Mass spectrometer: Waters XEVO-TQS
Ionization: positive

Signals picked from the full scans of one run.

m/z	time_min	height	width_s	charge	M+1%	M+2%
181.175	4.27	1.9e7	212	-	-	-
180.599	4.27	1.4e7	114	-	-	-
140.073	4.32	4.0e7	196	-	-	-
181.111	4.32	2.3e7	174	-	-	-
180.727	4.32	1.9e7	108	-	-	-
180.663	4.32	1.9e7	130	-	-	-
181.303	4.32	1.4e7	221	-	-	-
139.497	4.32	1.1e7	111	-	-	-
140.393	4.32	8.7e6	79	-	-	-
709.669	4.32	6.8e6	70	-	-	-
759.275	4.38	6.7e6	66	-	-	-
750.762	4.48	7.6e6	38	-	-	-
798.703	4.48	7.2e6	76	-	-	-
758.379	4.64	7.2e6	60	-	-	-
540.238	4.69	6.7e6	19	-	-	-
584.469	4.80	7.9e6	63	-	-	-
326.498	4.80	7.7e6	47	-	-	-
684.706	4.80	7.1e6	44	-	-	-
798.127	4.80	6.9e6	47	-	-	-
751.146	4.80	6.9e6	32	-	-	-
584.341	4.90	7.6e6	44	-	-	-
684.771	4.90	7.3e6	51	-	-	-
562.449	4.96	6.9e6	51	-	-	-
488.517	4.96	6.6e6	19	-	-	-
540.366	5.01	7.0e6	25	-	-	-
759.915	5.06	6.9e6	82	-	-	-
760.107	5.06	6.7e6	44	-	-	-
446.461	5.11	6.7e6	38	-	-	-
584.277	5.11	6.7e6	38	-	-	-
516.746	5.17	7.3e6	32	-	-	-
799.087	5.17	7.2e6	25	-	-	-
402.611	5.22	7.1e6	28	-	-	-
759.531	5.22	7.0e6	63	-	-	-
140.393	5.27	9.2e6	60	-	-	-
751.082	5.33	7.4e6	51	-	-	-
540.238	5.33	7.1e6	70	-	-	-
518.218	5.38	8.1e6	28	-	-	-
759.787	5.38	7.5e6	22	-	-	-
754.474	5.38	6.8e6	51	-	-	-
683.554	5.43	8.5e6	158	-	-	-
488.261	5.48	7.1e6	16	-	-	-
798.831	5.54	7.6e6	82	-	-	-
759.595	5.54	7.3e6	98	-	-	-
758.827	5.59	9.6e6	272	-	-	-
540.366	5.59	6.7e6	16	-	-	-
684.899	5.59	6.7e6	38	-	-	-
759.915	5.64	9.8e6	136	-	-	-
684.835	5.64	8.6e6	130	-	-	-
759.211	5.64	7.9e6	180	-	-	-
334.820	5.64	6.9e6	32	-	-	-
759.979	5.69	8.7e6	168	-	-	-
757.483	5.75	7.8e6	104	-	-	-
759.467	5.75	7.6e6	89	-	-	-
684.322	5.80	8.1e6	215	-	-	-
759.659	5.80	7.2e6	149	-	-	-
488.261	5.80	6.8e6	28	-	-	-
684.706	5.85	8.2e6	82	-	-	-
181.367	5.85	7.9e6	44	-	-	-
684.514	5.85	7.4e6	98	-	-	-
758.763	5.91	8.5e6	237	-	-	-
683.490	5.91	7.9e6	161	-	-	-
759.531	5.91	7.8e6	73	-	-	-
584.533	5.91	7.5e6	28	-	-	-
799.023	5.91	7.1e6	38	-	-	-
303.644	5.96	1.0e7	158	-	-	-
757.547	5.96	9.3e6	146	-	-	-
684.963	5.96	7.2e6	117	-	-	-
760.299	5.96	7.1e6	25	-	-	-
798.959	6.01	7.2e6	32	-	-	-
402.611	6.01	6.9e6	22	-	-	-
759.147	6.06	8.6e6	202	-	-	-
584.213	6.06	8.1e6	32	-	-	-
798.767	6.06	7.8e6	234	-	-	-
445.693	6.06	7.0e6	82	-	-	-
268.498	6.17	7.9e6	47	-	-	-
758.251	6.22	8.6e6	231	-	-	-
759.339	6.22	8.6e6	158	-	-	-
798.895	6.22	7.2e6	25	-	-	-
562.321	6.27	7.9e6	95	-	-	-
758.379	6.33	8.6e6	155	-	-	-
584.277	6.33	7.5e6	57	-	-	-
758.443	6.38	8.9e6	202	-	-	-
684.450	6.38	8.1e6	60	-	-	-
684.643	6.38	8.1e6	92	-	-	-
606.232	6.38	6.7e6	51	-	-	-
757.611	6.43	1.0e7	237	-	-	-
684.579	6.43	8.5e6	101	-	-	-
760.107	6.43	7.4e6	101	-	-	-
758.507	6.49	9.1e6	225	-	-	-
758.955	6.49	8.6e6	218	-	-	-
759.787	6.49	7.8e6	130	-	-	-
758.891	6.54	1.0e7	240	-	-	-
562.449	6.54	8.2e6	60	-	-	-
685.155	6.54	6.9e6	25	-	-	-
758.571	6.59	9.4e6	253	-	-	-
684.258	6.59	9.2e6	168	-	-	-
760.043	6.59	8.9e6	152	-	-	-
684.771	6.59	7.8e6	85	-	-	-
268.050	6.64	7.7e6	82	-	-	-
798.831	6.64	7.6e6	19	-	-	-
759.403	6.64	7.4e6	196	-	-	-
518.282	6.64	7.1e6	28	-	-	-
684.387	6.70	9.7e6	174	-	-	-
760.171	6.75	8.0e6	70	-	-	-
750.826	6.75	7.7e6	190	-	-	-
759.851	6.80	8.5e6	177	-	-	-
606.488	6.80	7.8e6	32	-	-	-
758.187	6.85	1.0e7	221	-	-	-
685.027	6.85	9.0e6	82	-	-	-
540.430	6.85	6.9e6	19	-	-	-
460.223	6.85	6.7e6	13	-	-	-
758.635	7.01	9.3e6	240	-	-	-
584.533	7.01	8.8e6	25	-	-	-
751.274	7.01	7.2e6	57	-	-	-
460.480	7.07	7.3e6	13	-	-	-
326.369	7.12	7.9e6	127	-	-	-
623.067	7.12	7.3e6	127	-	-	-
710.630	7.17	9.0e6	253	-	-	-
759.339	7.17	7.6e6	25	-	-	-
750.890	7.22	9.3e6	95	-	-	-
750.762	7.22	7.8e6	123	-	-	-
401.779	7.28	1.0e7	389	-	-	-
750.570	7.28	7.4e6	101	-	-	-
666.656	7.33	1.0e7	168	-	-	-
754.474	7.33	1.0e7	218	-	-	-
402.611	7.33	7.1e6	32	-	-	-
401.715	7.33	6.7e6	19	-	-	-
751.146	7.43	8.6e6	180	-	-	-
562.449	7.43	8.4e6	54	-	-	-
751.018	7.43	7.6e6	79	-	-	-
666.912	7.43	7.6e6	16	-	-	-
534.157	7.49	2.4e7	272	-	-	-
490.373	7.49	1.7e7	320	-	-	-
666.784	7.49	1.0e7	51	-	-	-
666.720	7.49	9.2e6	171	-	-	-
562.578	7.49	8.3e6	13	-	-	-
540.430	7.49	7.1e6	38	-	-	-
623.259	7.49	6.7e6	35	-	-	-
117.921	7.54	2.6e7	225	-	-	-
622.106	7.54	2.1e7	269	-	-	-
117.665	7.54	1.4e7	228	-	-	-
540.302	7.54	8.3e6	253	-	-	-
621.978	7.59	1.9e7	304	-	-	-
710.118	7.59	1.5e7	614	-	-	-
489.733	7.59	1.4e7	316	-	-	-
709.669	7.59	1.0e7	244	-	-	-
710.758	7.59	8.3e6	152	-	-	-
584.533	7.59	8.2e6	89	-	-	-
623.131	7.59	7.2e6	123	-	-	-
607.960	7.59	7.1e6	19	-	-	-
621.594	7.59	7.0e6	108	-	-	-
460.095	7.59	6.8e6	16	-	-	-
684.258	7.59	6.7e6	25	-	-	-
446.589	7.65	8.5e6	101	-	-	-
518.282	7.65	8.0e6	130	-	-	-
578.772	7.65	7.6e6	114	-	-	-
518.410	7.65	7.2e6	114	-	-	-
578.132	7.70	2.3e7	278	-	-	-
578.068	7.70	2.1e7	342	-	-	-
709.862	7.70	1.3e7	544	-	-	-
578.580	7.70	1.3e7	301	-	-	-
578.708	7.70	9.6e6	202	-	-	-
577.812	7.75	1.7e7	310	-	-	-
710.246	7.75	1.4e7	430	-	-	-
584.341	7.75	9.7e6	158	-	-	-
578.836	7.75	7.1e6	92	-	-	-
750.954	7.80	8.2e6	278	-	-	-
666.080	7.86	1.8e7	285	-	-	-
578.644	7.86	1.1e7	291	-	-	-
754.666	7.86	9.2e6	136	-	-	-
534.669	7.86	9.1e6	165	-	-	-
445.693	7.86	8.9e6	152	-	-	-
540.494	7.86	8.5e6	19	-	-	-
562.193	7.86	8.2e6	95	-	-	-
622.810	7.86	8.2e6	101	-	-	-
750.634	7.86	8.0e6	101	-	-	-
358.313	7.86	7.8e6	51	-	-	-
667.040	7.86	7.4e6	79	-	-	-
446.141	7.91	1.4e7	320	-	-	-
754.346	7.91	1.3e7	301	-	-	-
622.746	7.91	1.0e7	171	-	-	-
584.405	7.91	9.5e6	196	-	-	-
540.174	7.91	9.2e6	120	-	-	-
754.602	7.91	8.7e6	142	-	-	-
540.238	7.91	8.2e6	79	-	-	-
606.232	7.91	8.0e6	89	-	-	-
402.548	7.91	8.0e6	92	-	-	-
121.186	7.91	7.5e6	82	-	-	-
622.938	7.91	7.0e6	54	-	-	-
584.021	7.91	6.8e6	28	-	-	-
150.253	7.96	2.8e7	104	-	-	-
149.932	7.96	2.4e7	111	-	-	-
577.940	7.96	2.0e7	294	-	-	-
446.333	7.96	1.4e7	297	-	-	-
709.798	7.96	1.4e7	332	-	-	-
579.028	7.96	8.4e6	85	-	-	-
518.346	7.96	8.0e6	120	-	-	-
710.886	7.96	7.7e6	51	-	-	-
750.698	7.96	7.5e6	101	-	-	-
798.767	7.96	7.4e6	66	-	-	-
